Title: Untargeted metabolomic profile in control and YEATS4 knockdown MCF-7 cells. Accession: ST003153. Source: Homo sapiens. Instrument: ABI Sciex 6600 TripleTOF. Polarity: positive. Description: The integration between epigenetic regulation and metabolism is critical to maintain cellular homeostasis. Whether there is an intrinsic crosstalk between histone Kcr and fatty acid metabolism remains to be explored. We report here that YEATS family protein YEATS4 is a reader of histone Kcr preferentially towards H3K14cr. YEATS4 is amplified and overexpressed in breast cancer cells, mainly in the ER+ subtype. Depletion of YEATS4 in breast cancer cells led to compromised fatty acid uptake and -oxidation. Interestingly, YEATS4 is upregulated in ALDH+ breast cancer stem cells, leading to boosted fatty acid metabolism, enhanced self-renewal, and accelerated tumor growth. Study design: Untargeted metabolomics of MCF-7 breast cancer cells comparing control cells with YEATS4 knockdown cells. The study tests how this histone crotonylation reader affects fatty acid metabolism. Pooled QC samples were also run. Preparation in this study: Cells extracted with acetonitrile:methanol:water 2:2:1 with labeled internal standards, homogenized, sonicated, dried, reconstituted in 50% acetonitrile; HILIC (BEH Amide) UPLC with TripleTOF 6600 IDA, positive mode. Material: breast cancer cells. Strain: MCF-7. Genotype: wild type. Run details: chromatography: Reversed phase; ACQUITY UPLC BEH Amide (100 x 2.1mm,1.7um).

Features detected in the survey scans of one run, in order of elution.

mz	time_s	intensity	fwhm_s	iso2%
128.075	359	1.4e3	10	-
381.095	359	1.3e3	6	-
277.107	359	2.0e3	4	-
439.159	359	1.6e3	4	-
176.134	359	1.5e3	4	-
704.218	359	1.3e3	5	-
83.063	361	1.2e4	5	-
483.130	361	8.2e3	3	-
93.047	361	7.2e3	4	-
95.063	361	5.6e3	5	-
82.055	361	2.7e3	5	-
230.087	361	2.6e3	3	-
229.126	361	2.5e3	8	-
200.047	361	2.2e3	4	-
422.123	361	1.9e3	14	-
138.106	361	1.6e3	4	-
1131.590	361	1.6e3	3	-
368.107	361	1.5e3	4	-
194.039	361	1.4e3	4	-
233.122	361	1.4e3	3	-
365.120	361	1.3e3	7	-
816.480	362	6.4e3	5	-
979.770	362	2.9e3	5	-
699.979	362	2.4e3	4	-
700.265	362	2.2e3	4	-
700.120	362	2.2e3	3	-
252.153	362	2.2e3	5	-
820.145	362	2.1e3	4	-
642.923	362	2.0e3	3	-
699.837	362	2.0e3	3	-
983.965	362	2.0e3	3	-
245.122	362	1.9e3	4	-
819.975	362	1.9e3	4	-
984.168	362	1.8e3	4	-
980.171	362	1.8e3	4	-
101.063	362	9.8e3	3	-
380.163	362	5.9e3	4	-
816.312	362	3.8e3	5	-
979.570	362	3.2e3	4	-
100.078	362	3.1e3	4	-
979.971	362	2.4e3	6	-
979.371	362	2.3e3	4	-
714.273	363	2.4e3	5	-
873.333	363	1.8e3	6	-
283.120	364	1.3e4	6	-
962.391	364	1.0e4	5	-
618.235	364	7.8e3	3	-
189.093	364	7.7e3	6	-
621.248	364	5.5e3	3	-
670.267	364	3.4e3	3	-
337.103	364	3.3e3	6	-
606.245	364	3.1e3	3	-
338.061	364	2.0e3	7	-
1197.513	364	2.0e3	3	-
421.148	364	1.6e3	3	-
71.954	364	1.6e3	23	-
356.093	364	1.0e4	5	-
794.828	364	1.0e4	3	-
1029.464	364	9.6e3	3	-
922.886	364	8.1e3	3	-
619.212	364	7.7e3	5	-
522.227	364	7.5e3	4	-
655.277	364	6.7e3	3	-
956.375	364	6.7e3	4	-
673.759	364	6.3e3	4	-
125.003	364	6.2e3	4	-
1067.422	364	6.0e3	3	-
801.318	364	4.2e3	3	-
699.258	364	3.3e3	4	-
798.330	364	3.2e3	3	-
340.116	364	2.9e3	4	-
102.935	364	2.7e3	3	-
779.341	364	2.4e3	3	-
875.348	364	2.3e3	3	-
986.288	364	2.0e3	3	-
804.327	364	2.0e3	3	-
416.644	364	2.0e3	3	-
613.213	364	2.0e3	5	-
526.220	365	1.2e4	3	-
555.194	365	1.1e4	5	-
405.651	365	1.1e4	4	-
240.107	365	7.5e3	4	-
534.709	365	7.1e3	3	-
417.253	365	5.5e3	4	-
898.309	365	5.3e3	4	-
199.044	365	4.8e3	3	-
746.794	365	4.0e3	3	-
513.653	365	3.7e3	4	-
1059.440	365	3.5e3	4	-
978.363	365	2.8e3	4	-
610.210	365	2.5e3	8	-
820.329	365	2.4e3	6	-
802.824	365	2.4e3	3	-
912.892	365	2.0e3	4	-
854.345	365	2.0e3	5	-
784.338	365	2.0e3	3	-
103.798	365	1.6e3	6	-
273.106	365	1.6e3	5	-
641.197	366	8.5e3	3	19
802.317	366	8.0e3	4	-
322.117	366	8.0e3	3	-
940.395	366	7.7e3	4	-
442.142	366	6.5e3	5	-
261.614	366	4.3e3	5	-
262.614	366	3.9e3	6	-
681.259	366	3.0e3	4	-
677.750	366	2.6e3	4	-
536.184	366	2.5e3	12	-
535.570	366	2.2e3	5	-
563.214	366	2.1e3	5	-
420.120	366	2.1e3	3	-
489.682	366	2.1e3	5	-
409.160	366	2.0e3	5	-
867.311	366	2.0e3	6	-
369.078	366	1.6e3	8	-
535.215	366	1.6e3	4	-
612.207	366	1.6e3	7	-
657.170	366	1.6e3	5	-
367.216	366	1.6e3	4	-
879.316	366	1.6e3	4	-
1124.432	366	1.6e3	4	-
545.204	366	8.4e3	4	-
404.146	366	7.6e3	5	-
641.191	366	7.2e3	7	22
721.255	366	4.3e3	6	-
640.198	366	3.7e3	4	-
306.099	366	3.3e3	5	-
403.149	366	2.5e3	6	-
400.058	366	2.0e3	6	-
611.208	366	2.0e3	6	-
601.201	366	2.0e3	5	-
707.279	366	1.6e3	6	-
384.081	367	1.2e4	4	-
735.303	367	4.5e3	3	-
400.054	367	3.3e3	4	-
902.359	367	2.4e3	3	-
880.367	367	2.3e3	3	-
248.078	367	2.1e3	4	-
501.220	367	1.6e3	4	-
441.197	367	1.6e3	3	-
426.134	367	1.6e3	4	-
448.159	367	1.3e4	4	-
70.067	367	1.2e4	5	-
336.100	367	8.0e3	8	-
149.028	367	7.5e3	32	-
115.090	367	7.2e3	4	-
455.206	367	6.3e3	4	-
386.136	367	4.9e3	6	-
383.087	367	3.8e3	4	-
464.134	367	3.7e3	3	-
220.074	367	3.5e3	3	-
237.002	367	3.0e3	5	-
432.236	367	2.7e3	4	-
371.328	367	2.7e3	8	-
250.997	367	2.4e3	6	-
457.161	367	2.2e3	7	-
286.161	367	2.0e3	3	-
684.230	367	1.8e3	7	-
353.952	367	1.5e3	4	-
174.013	367	1.5e3	3	-
369.231	367	1.5e3	5	-
841.445	368	9.8e3	4	-
493.162	368	4.6e3	3	-
367.079	368	3.4e3	19	-
178.064	369	8.8e3	4	-
385.142	369	4.8e3	4	-
151.052	369	3.9e3	3	-
255.107	369	2.7e3	4	-
556.236	369	1.7e3	3	-
352.133	369	1.4e3	5	-
188.181	369	1.3e3	3	-
517.150	369	9.2e3	2	-
98.978	369	8.2e3	30	-
116.074	369	6.4e3	7	-
169.064	369	6.3e3	6	-
101.074	369	3.9e3	12	-
289.060	369	3.7e3	8	-
483.128	369	3.6e3	4	-
129.069	369	3.4e3	8	-
152.036	369	2.9e3	3	-
468.158	369	2.4e3	3	-
1107.663	369	2.2e3	4	-
310.211	369	1.8e3	4	-
414.277	369	1.6e3	4	-
554.333	369	1.3e3	4	-
304.173	370	1.0e4	3	-
429.263	370	4.2e3	4	-
495.167	370	3.7e3	4	-
81.047	370	2.7e3	23	-
171.101	370	2.5e3	11	-
398.219	370	2.1e3	5	-
276.011	370	2.1e3	5	-
242.069	370	1.7e3	3	-
462.201	370	1.4e3	3	-
879.495	370	1.4e3	5	-
320.050	371	9.1e3	4	-
429.075	371	6.6e3	3	-
88.041	371	6.3e3	2	-
439.122	371	5.1e3	3	-
644.144	371	4.3e3	3	-
211.151	371	3.7e3	4	-
367.083	371	2.4e3	12	-
666.126	371	2.2e3	3	-
481.172	371	2.1e3	4	-
391.175	371	2.0e3	3	-
604.131	371	1.9e3	3	-
614.365	371	1.9e3	7	-
389.063	371	1.8e3	3	-
342.032	371	1.8e3	3	-
915.534	371	1.5e3	3	-
690.167	371	9.0e3	4	-
684.152	371	8.7e3	3	-
883.247	371	8.7e3	3	-
475.101	371	8.3e3	4	-
921.199	371	7.9e3	3	-
668.183	371	7.7e3	3	-
173.026	371	6.8e3	3	-
905.228	371	6.7e3	3	22
176.998	371	5.6e3	4	-
712.152	371	5.4e3	4	-
646.202	371	5.4e3	3	-
861.270	371	4.5e3	2	-
469.085	371	3.9e3	5	-
687.159	371	3.4e3	3	-
1136.270	371	3.2e3	3	-
461.104	371	2.9e3	3	-
357.228	371	2.4e3	4	-
1114.280	371	2.3e3	3	-
314.042	371	1.9e3	3	-
491.076	371	1.6e3	4	-
568.634	371	1.6e3	3	-
273.095	371	1.6e3	3	-
155.016	371	1.5e3	3	-
965.166	372	1.1e4	4	-
943.182	372	9.6e3	4	-
927.211	372	5.4e3	3	-
702.382	372	5.1e3	3	-
734.133	372	3.4e3	5	-
1180.232	372	3.2e3	3	-
728.120	372	3.2e3	4	-
497.085	372	3.0e3	5	-
1158.250	372	2.7e3	3	-
826.541	372	2.6e3	7	-
959.157	372	2.2e3	3	-
449.225	372	1.8e3	2	-
404.129	372	1.8e3	2	-
701.882	372	1.7e3	3	-
402.232	372	1.7e3	5	-
1142.700	372	1.7e3	2	-
310.189	372	1.5e3	4	-
750.107	372	1.5e3	4	-
707.138	372	1.3e3	3	-
713.377	372	1.3e3	4	-
83.063	373	1.1e4	23	-
93.047	373	6.7e3	7	-
949.195	373	6.0e3	4	-
401.077	373	5.5e3	4	-
251.133	373	4.7e3	9	-
95.063	373	4.6e3	9	-
971.184	373	3.9e3	4	-
413.771	373	3.3e3	6	-
987.156	373	1.9e3	4	-
967.163	373	1.6e3	3	-
1186.240	373	1.6e3	5	-
361.221	373	4.5e3	3	-
384.203	373	2.5e3	7	-
147.618	373	2.0e3	3	-
203.059	373	1.9e3	3	-
129.663	373	1.7e3	6	-
348.084	373	1.4e3	3	-
186.014	374	7.0e3	6	-
293.095	374	5.4e3	3	-
256.102	374	3.3e3	3	-
808.182	374	3.1e3	3	-
480.130	374	3.0e3	3	-
332.089	374	1.7e3	3	-
285.079	375	3.6e3	3	-
355.056	375	3.1e3	4	-
192.031	375	2.8e3	4	-
541.194	375	1.4e3	3	-
214.066	375	5.3e3	5	-
312.129	375	3.7e3	3	-
161.097	375	2.6e3	6	-
920.746	375	1.4e3	3	-
246.190	376	1.1e4	5	-
656.818	376	7.6e3	3	-
317.196	376	6.9e3	4	-
429.176	376	5.9e3	3	-
418.257	376	5.9e3	4	-
445.149	376	2.7e3	3	-
382.136	376	1.7e3	5	-
493.110	377	4.2e3	4	-
603.276	377	2.3e3	4	-
347.065	377	7.4e3	8	-
362.099	377	4.6e3	7	-
431.232	377	1.2e3	4	-
653.150	378	1.3e4	3	18
637.181	378	9.6e3	4	22
234.068	378	8.5e3	5	-
659.164	378	6.6e3	6	26
144.016	378	2.9e3	5	-
201.022	378	2.7e3	4	-
369.227	378	2.6e3	9	-
276.129	378	2.4e3	5	-
368.042	378	2.2e3	3	-
386.083	378	1.8e3	3	-
164.023	378	1.8e3	6	-
664.141	378	1.5e3	7	-
960.250	378	1.4e3	4	-
610.204	378	1.3e3	5	-
177.038	379	1.1e4	5	-
245.067	379	1.0e4	5	-
307.165	379	8.7e3	5	-
345.098	379	4.6e3	8	-
479.093	379	3.9e3	6	-
460.259	379	3.4e3	3	-
322.082	379	2.9e3	6	-
288.075	379	2.8e3	3	-
171.997	379	2.6e3	6	-
351.127	379	2.4e3	10	-
982.232	379	2.0e3	4	-
319.057	379	1.8e3	3	-
414.177	379	1.8e3	3	-
109.079	379	1.8e3	25	-
264.119	379	1.7e3	3	-
519.104	379	1.6e3	5	-
356.091	379	1.4e3	6	-
838.199	379	1.4e3	5	-
142.037	379	1.4e3	6	-
408.197	379	1.4e3	7	-
1011.208	379	1.4e3	3	-
998.204	379	1.4e3	3	-
758.253	379	1.4e3	3	-
1004.221	379	1.4e3	7	-
88.042	379	9.9e3	4	-
745.440	379	9.3e3	4	-
348.057	379	8.6e3	6	-
476.180	379	7.7e3	4	-
613.186	379	5.5e3	6	-
675.133	379	4.6e3	6	-
279.169	379	3.8e3	35	-
352.068	379	3.8e3	22	-
681.147	379	3.1e3	6	33
697.115	379	3.1e3	6	-
536.187	379	1.8e3	18	-
822.445	379	1.7e3	4	-
178.513	379	1.4e3	6	-
314.181	379	1.4e3	7	-
226.095	379	1.4e3	4	-
1010.227	379	1.4e3	5	-
1048.189	379	1.4e3	4	-
587.198	379	1.4e3	10	-
703.134	379	1.4e3	6	-
372.028	379	1.4e3	5	-
360.163	380	5.4e3	5	-
247.102	380	5.2e3	3	-
391.234	380	4.8e3	4	-
490.196	380	4.4e3	6	-
534.164	380	2.7e3	4	-
186.013	380	1.8e3	6	-
489.214	380	1.6e3	4	-
285.061	380	1.5e3	6	-
325.125	381	1.1e4	5	-
171.082	381	6.1e3	3	-
163.065	381	5.4e3	6	-
260.125	381	4.1e3	6	-
714.395	381	3.0e3	4	-
326.109	381	3.0e3	3	-
269.085	381	2.9e3	3	-
1058.599	381	2.8e3	3	-
251.135	381	2.7e3	4	-
707.252	381	2.2e3	3	-
462.201	381	2.2e3	4	-
672.217	381	2.0e3	3	-
169.139	381	1.4e3	10	-
381.095	381	1.3e4	3	-
416.243	381	7.6e3	3	-
358.140	381	6.4e3	3	-
364.140	381	2.9e3	4	-
469.099	381	2.6e3	3	-
131.965	381	2.5e3	22	-
485.293	381	2.4e3	3	-
333.225	381	2.3e3	4	-
715.239	381	2.1e3	3	-
464.145	381	2.0e3	4	-
375.239	381	1.7e3	6	-
400.737	381	1.7e3	3	-
357.226	381	1.5e3	4	-
1069.591	381	1.4e3	3	-
384.131	382	9.8e3	3	-
118.089	382	9.0e3	33	-
288.130	382	5.0e3	10	-
610.293	382	3.7e3	3	-
220.902	382	3.7e3	18	-
340.104	382	3.7e3	3	-
324.128	382	3.2e3	6	-
373.224	382	3.0e3	4	-
132.080	382	2.2e3	15	-
588.314	382	2.0e3	4	-
158.087	382	1.9e3	7	-
